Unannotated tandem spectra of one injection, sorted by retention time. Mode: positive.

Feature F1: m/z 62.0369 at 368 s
ProductMz	55.022	62.037
Relative intensity	4	100

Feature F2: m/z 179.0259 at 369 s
ProductMz	59.049	79.054	105.070	107.085	132.081	132.970	133.065	161.061	164.919	179.026
Relative intensity	8	6	9	6	11	6	8	8	5	100

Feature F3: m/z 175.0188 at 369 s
ProductMz	51.995	55.055	56.965	57.034	61.979	63.995	71.049	75.044	79.006	83.049	88.990	104.001	112.991	129.980	131.002	131.996	149.012
Relative intensity	16	5	4	5	26	2	5	2	3	3	4	4	3	3	6	100	8

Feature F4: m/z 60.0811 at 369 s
ProductMz	54.006	60.081
Relative intensity	2	100

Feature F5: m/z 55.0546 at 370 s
ProductMz	51.023	53.003	53.039	55.055
Relative intensity	1	15	38	100

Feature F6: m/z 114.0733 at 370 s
ProductMz	68.050	72.081	72.937	73.047	86.071	90.948	91.057	108.958
Relative intensity	3	6	100	8	4	63	29	17

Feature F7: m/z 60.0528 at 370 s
ProductMz	54.006	57.011	60.053
Relative intensity	1	1	100

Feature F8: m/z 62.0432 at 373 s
ProductMz	50.835	51.093	52.184	62.043
Relative intensity	2	2	3	100

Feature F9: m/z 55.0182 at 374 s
ProductMz	51.023	53.003	53.039	55.018
Relative intensity	4	38	100	13

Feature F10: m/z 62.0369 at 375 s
ProductMz	51.810	62.037
Relative intensity	3	100

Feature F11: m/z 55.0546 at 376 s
ProductMz	51.023	53.003	53.039	55.055
Relative intensity	2	15	39	100

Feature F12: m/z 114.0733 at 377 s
ProductMz	72.081	72.937	73.047	86.071	90.948	91.057	108.958
Relative intensity	4	100	6	3	64	24	16

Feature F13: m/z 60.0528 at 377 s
ProductMz	54.006	60.053
Relative intensity	1	100

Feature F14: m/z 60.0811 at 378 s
ProductMz	60.045	60.053	60.081
Relative intensity	46	100	42

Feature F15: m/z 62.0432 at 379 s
ProductMz	62.032	62.037	62.043
Relative intensity	21	64	100

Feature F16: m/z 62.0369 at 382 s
ProductMz	53.483	54.063	59.521	62.037
Relative intensity	4	4	7	100

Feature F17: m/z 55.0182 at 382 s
ProductMz	51.023	53.003	53.039	55.018
Relative intensity	5	39	100	15

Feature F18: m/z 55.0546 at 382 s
ProductMz	51.023	53.003	53.039	55.055
Relative intensity	2	16	36	100

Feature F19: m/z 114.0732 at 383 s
ProductMz	72.081	72.937	73.047	86.071	90.948	91.057	108.958
Relative intensity	4	100	7	3	65	24	17

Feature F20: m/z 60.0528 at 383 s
ProductMz	54.006	60.053
Relative intensity	1	100

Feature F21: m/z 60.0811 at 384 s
ProductMz	54.006	60.081
Relative intensity	2	100

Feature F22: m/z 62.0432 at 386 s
ProductMz	62.032	62.037	62.043
Relative intensity	24	65	100

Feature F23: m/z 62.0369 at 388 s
ProductMz	51.692	62.037
Relative intensity	3	100

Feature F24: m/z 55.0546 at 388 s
ProductMz	51.023	53.003	53.039	55.055
Relative intensity	1	16	35	100

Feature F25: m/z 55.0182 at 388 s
ProductMz	51.023	53.003	53.039	55.018
Relative intensity	5	49	100	17

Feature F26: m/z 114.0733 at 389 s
ProductMz	68.050	72.081	72.937	73.047	86.071	90.948	91.057	108.958
Relative intensity	2	5	100	6	3	67	27	16

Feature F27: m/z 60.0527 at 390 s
ProductMz	54.006	60.053
Relative intensity	1	100

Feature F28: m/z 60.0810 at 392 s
ProductMz	54.006	55.970	60.081
Relative intensity	2	1	100

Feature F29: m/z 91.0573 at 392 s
ProductMz	61.011	62.990	65.039	72.937	73.047	79.021	81.000	91.058
Relative intensity	2	3	5	100	23	8	4	90

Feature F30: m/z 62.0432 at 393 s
ProductMz	50.058	54.882	58.927	62.043
Relative intensity	3	2	2	100

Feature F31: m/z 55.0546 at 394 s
ProductMz	51.023	53.003	53.039	55.055
Relative intensity	2	17	39	100

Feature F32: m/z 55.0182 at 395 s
ProductMz	51.023	53.003	53.039	55.018
Relative intensity	6	45	100	18

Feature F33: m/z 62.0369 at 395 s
ProductMz	53.772	55.017	62.037
Relative intensity	5	4	100

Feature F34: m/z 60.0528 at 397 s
ProductMz	60.045	60.053	60.081
Relative intensity	52	100	42

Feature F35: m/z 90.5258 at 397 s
ProductMz	55.935	61.011	62.990	65.039	71.930	72.081	72.937	73.047	79.021	81.000
Relative intensity	3	3	3	5	7	14	100	29	8	5

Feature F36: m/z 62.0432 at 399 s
ProductMz	62.032	62.037	62.043
Relative intensity	23	68	100

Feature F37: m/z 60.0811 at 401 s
ProductMz	54.006	60.081
Relative intensity	3	100

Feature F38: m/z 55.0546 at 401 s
ProductMz	51.023	53.003	53.039	55.055
Relative intensity	2	18	37	100

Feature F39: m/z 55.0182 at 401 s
ProductMz	51.023	53.003	53.039	55.018
Relative intensity	3	50	100	15

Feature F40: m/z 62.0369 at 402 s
ProductMz	62.032	62.037	62.043
Relative intensity	17	68	100

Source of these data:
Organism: Homo sapiens
Material: serum (reference material SRM 909c)
Method: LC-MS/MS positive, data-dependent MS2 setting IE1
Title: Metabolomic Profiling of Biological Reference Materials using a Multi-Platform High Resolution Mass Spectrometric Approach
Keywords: Metabolomics, Biofluid
